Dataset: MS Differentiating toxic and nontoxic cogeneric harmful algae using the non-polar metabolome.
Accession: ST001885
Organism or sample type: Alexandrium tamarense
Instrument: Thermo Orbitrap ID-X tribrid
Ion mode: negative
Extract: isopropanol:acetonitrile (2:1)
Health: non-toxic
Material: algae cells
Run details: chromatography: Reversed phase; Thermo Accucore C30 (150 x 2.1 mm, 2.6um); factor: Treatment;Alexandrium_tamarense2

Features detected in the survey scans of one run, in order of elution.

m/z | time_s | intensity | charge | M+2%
769.465 | 191 | 2.1e5 | - | -
451.416 | 191 | 2.0e5 | - | -
837.683 | 191 | 2.0e5 | - | -
662.581 | 191 | 2.0e5 | - | -
1365.976 | 191 | 1.9e5 | - | -
561.488 | 191 | 1.9e5 | - | -
638.508 | 191 | 1.8e5 | - | -
627.476 | 191 | 1.8e5 | - | -
782.624 | 191 | 1.8e5 | - | -
821.615 | 191 | 1.8e5 | - | -
893.673 | 191 | 1.8e5 | - | -
293.176 | 191 | 1.7e5 | - | -
733.563 | 191 | 1.7e5 | - | -
789.661 | 191 | 1.6e5 | - | -
481.427 | 191 | 1.1e6 | 1 | -
1535.981 | 191 | 8.2e5 | 1 | 45
666.495 | 191 | 7.9e5 | 1 | -
839.564 | 191 | 7.5e5 | - | -
197.808 | 191 | 7.3e5 | - | -
195.811 | 191 | 5.4e5 | - | -
711.505 | 191 | 4.0e5 | 1 | -
807.636 | 191 | 3.5e5 | - | -
600.430 | 191 | 3.3e5 | - | -
663.593 | 191 | 3.2e5 | - | -
777.661 | 191 | 3.0e5 | - | -
563.468 | 191 | 3.0e5 | 1 | -
777.625 | 191 | 3.0e5 | 1 | -
821.652 | 191 | 2.8e5 | - | -
170.833 | 191 | 2.4e5 | - | -
606.518 | 191 | 2.2e5 | - | -
231.932 | 191 | 2.0e5 | - | -
652.524 | 191 | 1.9e5 | - | -
706.571 | 191 | 1.8e5 | - | -
775.609 | 191 | 1.8e5 | - | -
981.580 | 192 | 7.0e5 | 1 | -
807.482 | 192 | 3.8e5 | 1 | -
1143.633 | 192 | 3.7e5 | 1 | -
878.681 | 192 | 1.9e5 | - | -
754.592 | 192 | 1.7e5 | - | -
915.583 | 192 | 1.6e5 | - | -
877.216 | 192 | 2.3e5 | 1 | 62
721.469 | 192 | 1.7e5 | - | -
1689.109 | 193 | 4.7e5 | 1 | 62
885.499 | 193 | 4.5e5 | 1 | -
1635.064 | 193 | 3.4e5 | 1 | -
837.516 | 194 | 6.2e5 | 1 | -
906.567 | 194 | 5.1e5 | 1 | -
1915.198 | 194 | 4.1e5 | 1 | 86
772.558 | 194 | 2.0e5 | - | -
984.582 | 194 | 5.5e5 | 1 | 29
931.688 | 194 | 3.1e5 | - | -
931.564 | 194 | 2.6e5 | 1 | -
828.548 | 194 | 2.5e5 | - | -
731.558 | 194 | 2.0e5 | 1 | -
459.327 | 195 | 1.7e5 | - | -
637.577 | 196 | 8.2e5 | 1 | -
788.486 | 196 | 3.0e5 | - | -
808.676 | 196 | 1.9e5 | - | -
662.464 | 196 | 1.7e5 | - | -
707.583 | 196 | 9.4e5 | 1 | -
709.599 | 196 | 6.8e5 | 1 | -
751.609 | 196 | 6.3e5 | - | -
1688.160 | 196 | 6.0e5 | 1 | 70
818.496 | 196 | 4.4e5 | 1 | -
821.651 | 196 | 3.8e5 | - | -
721.635 | 196 | 3.3e5 | - | -
722.602 | 196 | 3.1e5 | - | -
667.588 | 196 | 2.9e5 | - | -
763.646 | 196 | 2.9e5 | - | -
849.683 | 196 | 2.7e5 | - | -
791.677 | 196 | 2.4e5 | - | -
696.586 | 196 | 2.4e5 | - | -
740.532 | 196 | 2.1e5 | - | -
780.608 | 196 | 2.0e5 | - | -
821.688 | 196 | 2.0e5 | - | -
724.618 | 196 | 1.9e5 | - | -
748.618 | 196 | 1.9e5 | - | -
709.635 | 196 | 1.9e5 | - | -
795.672 | 196 | 1.7e5 | - | -
652.560 | 197 | 9.0e5 | 1 | -
691.588 | 197 | 7.0e5 | - | -
737.630 | 197 | 4.8e5 | 1 | -
793.657 | 197 | 3.6e5 | - | -
766.629 | 197 | 3.2e5 | - | -
651.593 | 197 | 3.1e5 | 1 | -
750.634 | 197 | 3.1e5 | - | -
764.613 | 197 | 2.7e5 | - | -
861.683 | 197 | 2.3e5 | - | -
775.646 | 197 | 2.3e5 | - | -
793.693 | 197 | 2.0e5 | - | -
935.514 | 197 | 3.9e5 | 1 | -
681.604 | 197 | 2.4e5 | - | -
879.694 | 197 | 2.3e5 | - | -
833.651 | 197 | 2.0e5 | - | -
877.678 | 197 | 1.8e5 | - | -
1588.129 | 198 | 1.1e6 | 1 | 61
839.498 | 198 | 9.0e5 | 1 | -
735.615 | 198 | 5.8e5 | - | -
691.455 | 198 | 5.6e5 | 1 | -
686.477 | 198 | 5.5e5 | - | -
